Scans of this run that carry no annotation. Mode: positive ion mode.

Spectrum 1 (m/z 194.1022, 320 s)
135.028 999
107.032 876
84.940 109
105.051 70
107.009 66
144.100 66
107.067 63
139.069 61
150.008 61
180.999 55
97.971 50
162.007 43
127.020 42
95.032 40

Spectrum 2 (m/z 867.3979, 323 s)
453.163 999
454.161 311
455.163 301
311.134 131
226.942 118
596.301 108
602.822 100
380.190 93
346.133 91
549.067 91
220.923 87
334.874 83
376.881 82
90.959 80

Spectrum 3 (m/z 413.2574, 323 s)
119.069 999
413.260 146
107.066 139
135.067 136
91.036 125
120.072 101
267.035 76
136.072 73
250.926 67
332.145 56
334.852 55
369.924 54
156.932 52
133.048 50

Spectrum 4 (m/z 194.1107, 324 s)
135.029 999
107.031 764
139.001 108
136.915 68
79.034 63
77.015 61
84.940 61
151.105 61
167.053 61
137.024 38

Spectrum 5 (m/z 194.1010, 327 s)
107.031 999
135.027 963
137.024 120
98.045 109
132.087 91
152.948 82
154.929 80
134.997 73
173.017 55
153.940 54
188.994 50
178.918 38

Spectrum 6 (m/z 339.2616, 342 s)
321.252 999
339.262 605
322.256 206
119.068 153
241.185 152
279.205 151
159.105 150
229.184 143
95.067 126
211.134 117
199.136 116
145.085 113
265.188 108
227.169 107

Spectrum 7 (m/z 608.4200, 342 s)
357.273 999
358.277 279
449.251 158
431.244 156
467.269 101
450.256 60
359.281 53
403.266 51
412.269 45
468.267 42
339.264 36
432.249 33
261.174 30
600.417 27

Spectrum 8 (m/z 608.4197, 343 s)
357.272 999
358.275 278
449.252 203
431.240 146
467.262 89
339.261 67
450.257 66
412.269 56
468.267 52
413.229 41
412.767 38
421.273 34
403.266 31
432.252 30

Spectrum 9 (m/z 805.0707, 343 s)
415.278 999
416.281 227
433.288 167
434.292 40
608.420 31
357.273 31
608.921 24
417.285 23
609.424 11
358.276 11

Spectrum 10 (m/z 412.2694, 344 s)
357.271 999
358.280 187
395.220 108
215.168 108
275.192 87
229.186 76
339.266 75
149.115 67
81.051 64
119.071 57
107.068 52
261.174 50
263.186 48
201.151 46

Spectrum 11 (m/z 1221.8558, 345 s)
829.560 999
437.260 739
830.562 515
438.263 201
831.568 166
825.546 141
824.547 132
823.538 62
826.552 38
827.540 35
832.565 31
439.265 27
828.542 23
455.268 23

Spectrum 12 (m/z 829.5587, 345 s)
437.260 999
437.190 423
829.559 300
438.262 227
438.191 157
415.283 134
416.280 78
439.193 57
825.549 48
433.290 29
633.917 29
757.507 28
807.571 26
627.890 25

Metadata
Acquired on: maXis
Study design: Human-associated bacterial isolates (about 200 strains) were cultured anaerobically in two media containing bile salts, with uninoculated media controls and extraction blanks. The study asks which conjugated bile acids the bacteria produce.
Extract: methanol
Run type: medium control
Method: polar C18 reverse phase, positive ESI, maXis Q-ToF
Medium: reinforced clostridial medium with bile salts
Strain: Prevotella timonensis CRIS 5C_B1
Time: 72 h anaerobic incubation
Project: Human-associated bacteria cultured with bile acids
